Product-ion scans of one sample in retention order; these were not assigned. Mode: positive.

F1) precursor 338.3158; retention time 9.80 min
#1 '105.0718': 12
#2 '119.0856': 15
#3 '149.1344': 13
#4 '159.1174': 12
#5 '161.1304': 14
#6 '175.1490': 11
#7 '180.1031': 18
#8 '199.1534': 12
#9 '213.1648': 12
#10 '215.1725': 19
#11 '268.2993': 100
#12 '269.3044': 26
#13 '323.2775': 22
#14 '338.3170': 69

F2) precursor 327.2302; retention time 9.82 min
#1 '101.0338': 7
#2 '125.0966': 8
#3 '133.1047': 7
#4 '157.1012': 9
#5 '175.1497': 7
#6 '180.1156': 7
#7 '186.0526': 7
#8 '193.0445': 11
#9 '209.1076': 7
#10 '230.1563': 7
#11 '253.1572': 8
#12 '257.1356': 7
#13 '266.1279': 7
#14 '327.2286': 100

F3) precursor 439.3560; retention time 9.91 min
#1 '107.0844': 21
#2 '133.1032': 18
#3 '145.1004': 21
#4 '165.0878': 22
#5 '177.1655': 16
#6 '201.1803': 19
#7 '203.1802': 32
#8 '239.1318': 77
#9 '245.1950': 17
#10 '257.1440': 84
#11 '258.1481': 21
#12 '271.2003': 17
#13 '275.1527': 100
#14 '276.1561': 23

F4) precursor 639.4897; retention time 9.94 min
#1 '210.1164': 31
#2 '224.0690': 25
#3 '239.1323': 80
#4 '240.1358': 25
#5 '257.1426': 100
#6 '275.1523': 71
#7 '293.1598': 44
#8 '319.2307': 26
#9 '321.2405': 30
#10 '343.1602': 29
#11 '343.2259': 29
#12 '345.0615': 25
#13 '347.1444': 35
#14 '637.4042': 33

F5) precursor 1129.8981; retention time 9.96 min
#1 '149.1323': 3
#2 '163.1488': 3
#3 '169.1217': 3
#4 '177.1634': 3
#5 '195.1373': 3
#6 '209.1535': 3
#7 '249.1856': 3
#8 '263.2006': 3
#9 '323.2738': 4
#10 '341.2846': 14
#11 '342.2876': 4
#12 '359.2959': 100
#13 '360.2991': 23
#14 '361.3021': 4

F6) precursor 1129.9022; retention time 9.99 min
#1 '149.1323': 3
#2 '163.1485': 3
#3 '169.1224': 3
#4 '195.1382': 3
#5 '209.1541': 3
#6 '245.2265': 3
#7 '249.1854': 3
#8 '263.2002': 3
#9 '323.2744': 5
#10 '341.2854': 12
#11 '342.2880': 3
#12 '359.2968': 100
#13 '360.2992': 25
#14 '361.3027': 4

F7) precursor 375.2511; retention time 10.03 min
#1 '66.0992': 11
#2 '94.9059': 10
#3 '95.0842': 20
#4 '147.1206': 18
#5 '149.1324': 10
#6 '161.1312': 14
#7 '162.1395': 10
#8 '169.1230': 12
#9 '189.1345': 10
#10 '193.8850': 11
#11 '252.1366': 11
#12 '265.1432': 11
#13 '329.2102': 15
#14 '375.2498': 100

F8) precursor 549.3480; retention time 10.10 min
#1 '180.1025': 14
#2 '229.1691': 6
#3 '257.1649': 100
#4 '258.1681': 17
#5 '259.1711': 5
#6 '422.2447': 3
#7 '423.2435': 2

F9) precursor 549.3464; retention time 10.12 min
#1 '180.1022': 15
#2 '181.1048': 3
#3 '229.1702': 4
#4 '257.1649': 100
#5 '258.1674': 17
#6 '259.1703': 3
#7 '319.2289': 2

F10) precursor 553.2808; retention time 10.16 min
#1 '187.0633': 3
#2 '257.1643': 4
#3 '258.1684': 5
#4 '301.1466': 3
#5 '415.2187': 4
#6 '435.2132': 3
#7 '453.2611': 4
#8 '465.2260': 5
#9 '481.2457': 4
#10 '509.2576': 14
#11 '510.2571': 4
#12 '525.2910': 7
#13 '551.3511': 20
#14 '553.2809': 100

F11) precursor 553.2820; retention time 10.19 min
#1 '257.1664': 5
#2 '351.1552': 5
#3 '357.2695': 4
#4 '409.2397': 5
#5 '435.2099': 3
#6 '465.2382': 4
#7 '466.2405': 4
#8 '481.2600': 5
#9 '509.2566': 11
#10 '510.2630': 5
#11 '525.2795': 11
#12 '551.2419': 4
#13 '551.3555': 23
#14 '553.2828': 100

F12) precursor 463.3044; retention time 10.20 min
#1 '90.9759': 8
#2 '123.1191': 8
#3 '133.1014': 12
#4 '149.0972': 18
#5 '150.0962': 9
#6 '151.0717': 12
#7 '165.0892': 15
#8 '177.0938': 10
#9 '201.1670': 12
#10 '337.1685': 10
#11 '419.2524': 8
#12 '420.2551': 10
#13 '440.2177': 8
#14 '463.3033': 100

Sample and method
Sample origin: Homo sapiens
Acquired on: maXis
Study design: MS/MS data were collected from human stool samples in a time course study.
Run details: material: stool; method: maXis instrument, MS/MS
Project: Human Stool Study from Human Stool
Keywords: Human, Time Course, Stool
